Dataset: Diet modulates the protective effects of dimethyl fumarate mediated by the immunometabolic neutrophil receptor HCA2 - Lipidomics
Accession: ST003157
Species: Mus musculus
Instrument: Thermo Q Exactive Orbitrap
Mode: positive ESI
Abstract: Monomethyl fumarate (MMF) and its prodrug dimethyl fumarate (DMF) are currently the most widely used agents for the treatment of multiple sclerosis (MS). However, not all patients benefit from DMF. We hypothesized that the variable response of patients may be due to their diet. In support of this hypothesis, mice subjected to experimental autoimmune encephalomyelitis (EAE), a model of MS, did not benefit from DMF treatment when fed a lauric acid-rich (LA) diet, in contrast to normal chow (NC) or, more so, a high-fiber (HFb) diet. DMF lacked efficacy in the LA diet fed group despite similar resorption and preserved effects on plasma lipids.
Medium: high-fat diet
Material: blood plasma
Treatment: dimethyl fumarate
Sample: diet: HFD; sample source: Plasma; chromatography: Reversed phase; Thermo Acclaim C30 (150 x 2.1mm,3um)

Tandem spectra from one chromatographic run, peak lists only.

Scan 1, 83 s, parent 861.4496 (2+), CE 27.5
{"productMz": [187.1063, 831.9508, 861.4599, 1683.9554, 1684.9440], "y": [0.053, 0.023, 0.895, 1.000, 0.274]}

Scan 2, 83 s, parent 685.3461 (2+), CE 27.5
{"productMz": [133.0862, 147.9711, 177.1106, 685.3543, 1331.7444, 1332.7446], "y": [0.056, 0.068, 0.022, 0.344, 1.000, 0.147]}

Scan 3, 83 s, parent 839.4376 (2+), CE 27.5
{"productMz": [182.2149, 809.9445, 810.4504, 839.4466, 1639.9290, 1640.9161], "y": [0.049, 0.025, 0.031, 0.779, 1.000, 0.247]}

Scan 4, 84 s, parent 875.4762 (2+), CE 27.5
{"productMz": [875.4856, 1727.9808], "y": [1.000, 0.022]}

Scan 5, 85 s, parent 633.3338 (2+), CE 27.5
{"productMz": [89.0600, 95.0497, 111.0444, 113.0602, 131.0709, 133.0863, 155.0703, 177.1128, 633.3404, 1243.6893], "y": [0.184, 0.010, 0.017, 0.009, 0.011, 0.125, 0.010, 0.023, 1.000, 0.050]}

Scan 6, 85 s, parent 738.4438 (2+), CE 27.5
{"productMz": [111.0444, 113.0598, 131.0706, 133.0864, 155.0705, 175.0973, 177.1127, 283.1762, 1436.7716, 1437.7745], "y": [0.070, 0.063, 0.076, 1.000, 0.072, 0.082, 0.289, 0.065, 0.069, 0.102]}

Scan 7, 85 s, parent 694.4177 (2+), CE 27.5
{"productMz": [111.0444, 113.0601, 131.0707, 133.0863, 155.0706, 177.1125, 239.1496, 283.1760, 327.2020, 1349.7247], "y": [0.074, 0.070, 0.101, 1.000, 0.078, 0.279, 0.083, 0.072, 0.057, 0.070]}

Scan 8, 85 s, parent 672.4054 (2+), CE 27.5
{"productMz": [95.0495, 111.0444, 113.0600, 133.0864, 155.0709, 177.1126, 195.1233, 239.1496, 283.1760, 1304.6989], "y": [0.079, 0.104, 0.065, 1.000, 0.091, 0.285, 0.071, 0.073, 0.073, 0.065]}

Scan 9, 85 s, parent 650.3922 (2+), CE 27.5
{"productMz": [95.0493, 111.0448, 131.0708, 133.0863, 155.0709, 177.1128, 195.1231, 199.0976, 239.1494, 1261.6661], "y": [0.103, 0.095, 0.091, 1.000, 0.079, 0.269, 0.092, 0.082, 0.074, 0.088]}

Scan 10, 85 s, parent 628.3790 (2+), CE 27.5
{"productMz": [87.0443, 89.0600, 95.0494, 111.0445, 133.0864, 177.1127, 195.1235, 283.1755, 287.1491, 1217.6350], "y": [0.188, 1.000, 0.079, 0.115, 0.876, 0.234, 0.063, 0.073, 0.059, 0.072]}

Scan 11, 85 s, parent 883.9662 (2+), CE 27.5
{"productMz": [133.0842, 191.9984, 192.1098, 883.9739, 1727.9856, 1728.9840, 1729.9758], "y": [0.034, 0.026, 0.051, 0.846, 0.566, 1.000, 0.189]}

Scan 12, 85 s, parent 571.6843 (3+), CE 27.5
{"productMz": [126.2561, 133.0859, 170.3380, 195.3562, 205.2844, 212.0788, 455.4658, 866.1961, 967.9193, 1495.1549], "y": [0.272, 1.000, 0.427, 0.397, 0.399, 0.476, 0.487, 0.624, 0.743, 0.733]}

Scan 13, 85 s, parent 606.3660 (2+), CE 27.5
{"productMz": [87.0444, 89.0600, 91.9519, 131.0713, 133.0864, 155.0708, 177.1139, 287.1529, 897.9993, 1173.6034], "y": [0.272, 1.000, 0.188, 0.095, 0.812, 0.091, 0.201, 0.089, 0.099, 0.081]}

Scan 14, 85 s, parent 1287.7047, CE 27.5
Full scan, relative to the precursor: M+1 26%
{"productMz": [91.9500, 143.0811, 166.8532, 240.7895, 844.6196, 1287.7170], "y": [0.050, 0.057, 0.010, 0.010, 0.014, 1.000]}

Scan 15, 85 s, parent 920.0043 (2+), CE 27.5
{"productMz": [441.3991, 487.8036, 920.0132, 1816.0482, 1817.0242], "y": [0.006, 0.006, 1.000, 0.014, 0.020]}

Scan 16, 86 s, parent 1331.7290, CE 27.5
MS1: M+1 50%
{"productMz": [91.9519, 147.9730, 488.9920, 517.0771, 541.7231, 1012.7222, 1331.7433], "y": [0.042, 0.057, 0.012, 0.013, 0.012, 0.012, 1.000]}

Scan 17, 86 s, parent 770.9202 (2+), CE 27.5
{"productMz": [133.0863, 409.1834, 453.2114, 497.2362, 541.2626, 1215.6399, 1259.6682, 1303.6893, 1347.7184, 1391.7496], "y": [1.000, 0.313, 0.239, 0.314, 0.309, 0.285, 0.329, 0.474, 0.418, 0.326]}

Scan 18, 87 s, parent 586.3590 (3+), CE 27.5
{"productMz": [133.0861, 177.1131, 229.3355, 263.2840, 305.5733, 432.4063, 554.8383, 569.6392, 598.5942, 618.6718], "y": [1.000, 0.233, 0.229, 0.279, 0.301, 0.268, 0.311, 0.312, 0.283, 0.323]}

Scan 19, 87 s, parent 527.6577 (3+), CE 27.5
{"productMz": [195.4961, 233.5799, 266.4028, 390.8417, 566.1396, 575.6093, 895.4277, 1025.4097, 1064.8922, 1420.2567], "y": [0.561, 0.597, 0.567, 0.735, 0.737, 0.764, 0.813, 0.871, 0.902, 1.000]}

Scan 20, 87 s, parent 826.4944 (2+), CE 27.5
{"productMz": [131.0702, 133.0864, 175.0970, 177.1127, 283.1760, 371.2291, 1611.8810, 1612.8865, 1613.8787, 1614.8706], "y": [0.090, 1.000, 0.075, 0.339, 0.077, 0.074, 0.082, 0.320, 0.378, 0.107]}

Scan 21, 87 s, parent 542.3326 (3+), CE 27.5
{"productMz": [241.8219, 284.5553, 293.3515, 319.9171, 411.8964, 599.6815, 609.8983, 724.5891, 1204.1591, 1351.3989], "y": [0.525, 0.628, 0.750, 0.689, 0.733, 0.677, 0.717, 0.726, 1.000, 0.946]}

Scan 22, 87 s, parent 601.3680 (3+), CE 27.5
{"productMz": [133.0857, 177.1129, 264.9677, 267.4046, 584.6050, 680.3214, 828.9673, 911.5882, 1060.6117, 1181.3723], "y": [1.000, 0.351, 0.220, 0.234, 0.263, 0.283, 0.276, 0.301, 0.301, 0.286]}

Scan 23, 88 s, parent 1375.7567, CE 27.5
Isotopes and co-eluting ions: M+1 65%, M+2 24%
{"productMz": [101.0541, 152.8647, 177.1683, 185.8814, 565.7026, 573.9463, 1055.5503, 1111.6238, 1375.7710], "y": [0.023, 0.071, 0.024, 0.027, 0.025, 0.025, 0.028, 0.027, 1.000]}

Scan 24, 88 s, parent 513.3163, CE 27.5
{"productMz": [57.0180, 91.9477, 91.9541, 184.0746, 213.7609, 338.3226, 364.6678, 406.0570, 423.2364, 477.1870], "y": [0.961, 0.239, 0.680, 0.277, 0.132, 0.143, 0.136, 0.155, 0.235, 1.000]}

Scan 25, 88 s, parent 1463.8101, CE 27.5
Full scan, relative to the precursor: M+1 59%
{"productMz": [176.9109, 254.9388, 332.9813, 352.2158, 515.8370, 1052.3085, 1463.8239], "y": [0.032, 0.035, 0.038, 0.037, 0.034, 0.041, 1.000]}

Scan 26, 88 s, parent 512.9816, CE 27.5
{"productMz": [57.0180, 91.9515, 104.1071, 184.0735, 226.0183, 268.0577, 445.7064, 453.3976, 477.1877, 504.3645], "y": [0.942, 0.377, 0.094, 0.461, 0.094, 0.093, 0.109, 0.103, 1.000, 0.106]}

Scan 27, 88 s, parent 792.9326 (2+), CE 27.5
{"productMz": [133.0863, 453.2151, 497.2390, 541.2686, 1215.6410, 1259.6766, 1303.6802, 1347.7225, 1391.7483, 1435.7671], "y": [1.000, 0.306, 0.355, 0.404, 0.322, 0.396, 0.590, 0.727, 0.610, 0.381]}

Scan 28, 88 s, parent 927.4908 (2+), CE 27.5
{"productMz": [133.0857, 261.9129, 436.8663, 463.3113, 470.4878, 473.1287, 726.0726, 927.4964, 1816.0336, 1817.0485], "y": [0.081, 0.040, 0.041, 0.041, 0.053, 0.044, 0.043, 1.000, 0.725, 0.207]}

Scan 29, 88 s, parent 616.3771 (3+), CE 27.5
{"productMz": [131.0701, 133.0860, 137.0594, 160.1820, 162.9471, 261.2087, 262.8063, 292.3250, 484.1854, 1430.7042], "y": [0.263, 1.000, 0.249, 0.252, 0.292, 0.333, 0.329, 0.394, 0.395, 0.482]}

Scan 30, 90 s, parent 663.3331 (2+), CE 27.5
{"productMz": [91.9489, 91.9552, 133.0860, 177.1129, 495.2719, 551.3342, 663.3376, 907.1016, 1287.7197, 1288.7053], "y": [0.239, 0.114, 0.287, 0.060, 0.110, 0.079, 0.185, 0.063, 1.000, 0.084]}
